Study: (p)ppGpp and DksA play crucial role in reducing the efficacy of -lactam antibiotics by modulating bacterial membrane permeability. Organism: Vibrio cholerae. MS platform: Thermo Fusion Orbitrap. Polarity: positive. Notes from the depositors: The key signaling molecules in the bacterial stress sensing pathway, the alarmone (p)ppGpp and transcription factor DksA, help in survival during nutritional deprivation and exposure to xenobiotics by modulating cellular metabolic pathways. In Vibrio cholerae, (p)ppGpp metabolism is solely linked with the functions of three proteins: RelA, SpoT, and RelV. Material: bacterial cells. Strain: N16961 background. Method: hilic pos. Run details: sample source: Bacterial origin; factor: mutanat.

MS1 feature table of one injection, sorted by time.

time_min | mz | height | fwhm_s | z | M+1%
18.28 | 137.1326 | 2.6e4 | 229 | - | -
18.28 | 90.0551 | 7.3e3 | 215 | - | -
18.28 | 123.1169 | 4.4e3 | 23 | - | -
18.31 | 255.2319 | 1.2e4 | 268 | - | -
18.31 | 283.2632 | 5.5e3 | 208 | - | -
18.34 | 153.1274 | 1.9e4 | 238 | - | -
18.34 | 111.1169 | 1.7e4 | 314 | - | -
18.34 | 71.0857 | 1.5e4 | 218 | - | -
18.34 | 185.1536 | 7.7e3 | 206 | - | -
18.34 | 334.7903 | 5.7e3 | 62 | - | -
18.34 | 87.0442 | 5.5e3 | 211 | - | -
18.34 | 183.1380 | 4.4e3 | 19 | - | -
18.34 | 223.1693 | 4.4e3 | 30 | - | -
18.37 | 303.2895 | 5.7e3 | 46 | - | -
18.40 | 171.1380 | 1.3e4 | 216 | - | -
18.40 | 269.2112 | 8.0e3 | 36 | - | -
18.43 | 256.1908 | 5.8e3 | 18 | - | -
18.43 | 169.0374 | 4.5e3 | 27 | - | -
18.46 | 107.0704 | 1.8e4 | 577 | - | -
18.46 | 127.0754 | 6.3e3 | 229 | - | -
18.46 | 183.1016 | 6.2e3 | 96 | - | -
18.46 | 376.7880 | 4.6e3 | 43 | - | -
18.46 | 163.0390 | 4.6e3 | 45 | - | -
18.49 | 159.1128 | 9.2e3 | 92 | - | -
18.49 | 175.1329 | 8.5e3 | 45 | - | -
18.49 | 467.1408 | 6.0e3 | 96 | - | -
18.52 | 173.9848 | 4.6e3 | 46 | - | -
18.55 | 84.0445 | 5.0e3 | 94 | - | -
18.55 | 332.8110 | 4.3e3 | 112 | - | -
18.58 | 158.0125 | 4.9e4 | 94 | - | -
18.58 | 234.2428 | 1.3e4 | 153 | - | -
18.58 | 276.2533 | 6.4e3 | 30 | - | -
18.58 | 113.0598 | 4.7e3 | 48 | - | -
18.58 | 252.8627 | 4.2e3 | 48 | - | -
18.61 | 156.1496 | 7.3e3 | 101 | - | -
18.61 | 374.6861 | 4.9e3 | 43 | - | -
18.61 | 326.8515 | 4.5e3 | 34 | - | -
18.64 | 305.2516 | 1.7e4 | 243 | - | -
18.64 | 133.0860 | 1.1e4 | 103 | - | -
18.64 | 234.1337 | 8.6e3 | 60 | - | -
18.64 | 213.1849 | 7.2e3 | 114 | - | -
18.64 | 126.0550 | 5.3e3 | 100 | - | -
18.64 | 176.1668 | 5.1e3 | 30 | - | -
18.64 | 236.1129 | 4.5e3 | 57 | - | -
18.67 | 94.9297 | 4.0e4 | 59 | - | -
18.67 | 195.1228 | 9.7e3 | 30 | - | -
18.67 | 402.6681 | 4.7e3 | 101 | - | -
18.67 | 246.7898 | 4.5e3 | 20 | - | -
18.73 | 123.0918 | 6.7e3 | 110 | - | -
18.73 | 211.1693 | 5.7e3 | 114 | - | -
18.73 | 334.8647 | 4.4e3 | 29 | - | -
18.79 | 392.2878 | 5.3e3 | 76 | - | -
18.82 | 263.2492 | 8.0e3 | 34 | - | -
18.82 | 485.0735 | 5.8e3 | 142 | - | -
18.82 | 253.1799 | 4.6e3 | 46 | - | -
18.85 | 266.8392 | 5.8e3 | 27 | - | -
18.88 | 297.2173 | 2.1e4 | 135 | - | -
18.88 | 173.1173 | 5.0e3 | 21 | - | -
18.88 | 572.6773 | 4.7e3 | 53 | - | -
18.88 | 243.1956 | 4.2e3 | 28 | - | -
18.91 | 125.0710 | 6.9e3 | 132 | - | -
18.94 | 276.8317 | 6.6e3 | 68 | - | -
18.94 | 143.0816 | 5.5e3 | 162 | - | -
18.94 | 157.0860 | 4.6e3 | 73 | - | -
18.94 | 225.1850 | 4.4e3 | 78 | - | -
18.97 | 141.1639 | 1.9e4 | 747 | - | -
18.97 | 170.1176 | 5.2e3 | 41 | - | -
19.00 | 298.2207 | 4.8e3 | 61 | - | -
19.00 | 132.1496 | 4.3e3 | 96 | - | -
19.03 | 289.1412 | 4.7e3 | 41 | - | -
19.03 | 97.1013 | 4.6e3 | 28 | - | -
19.06 | 195.1228 | 1.2e4 | 16 | - | -
19.06 | 237.1849 | 6.0e3 | 46 | - | -
19.06 | 294.2915 | 4.5e3 | 66 | - | -
19.09 | 372.7463 | 4.8e3 | 98 | - | -
19.09 | 458.6290 | 4.5e3 | 48 | - | -
19.09 | 284.8054 | 4.5e3 | 27 | - | -
19.12 | 123.0846 | 4.4e3 | 68 | - | -
19.15 | 271.2268 | 1.2e4 | 294 | - | -
19.15 | 171.1016 | 4.4e3 | 16 | - | -
19.15 | 306.2720 | 4.3e3 | 57 | - | -
19.18 | 136.1050 | 1.2e4 | 135 | - | -
19.18 | 263.2491 | 7.6e3 | 28 | - | -
19.18 | 274.8265 | 5.5e3 | 30 | - | -
19.18 | 239.1490 | 5.3e3 | 20 | - | -
19.18 | 102.0551 | 4.6e3 | 126 | - | -
19.18 | 392.6578 | 4.5e3 | 43 | - | -
19.18 | 388.7202 | 4.4e3 | 41 | - | -
19.18 | 127.0867 | 4.2e3 | 20 | - | -
19.21 | 158.0965 | 4.7e3 | 71 | - | -
19.23 | 123.0554 | 4.2e4 | 738 | - | -
19.23 | 211.1693 | 4.6e3 | 32 | - | -
19.23 | 188.1281 | 4.4e3 | 128 | - | -
19.26 | 227.2006 | 7.4e3 | 128 | - | -
19.26 | 173.9848 | 6.2e3 | 20 | - | -
19.26 | 292.7927 | 5.3e3 | 105 | - | -
19.29 | 264.2534 | 1.5e4 | 648 | - | -
19.29 | 253.2163 | 5.5e3 | 201 | - | -
19.29 | 113.0710 | 5.5e3 | 73 | - | -
19.29 | 566.9225 | 4.4e3 | 18 | - | -
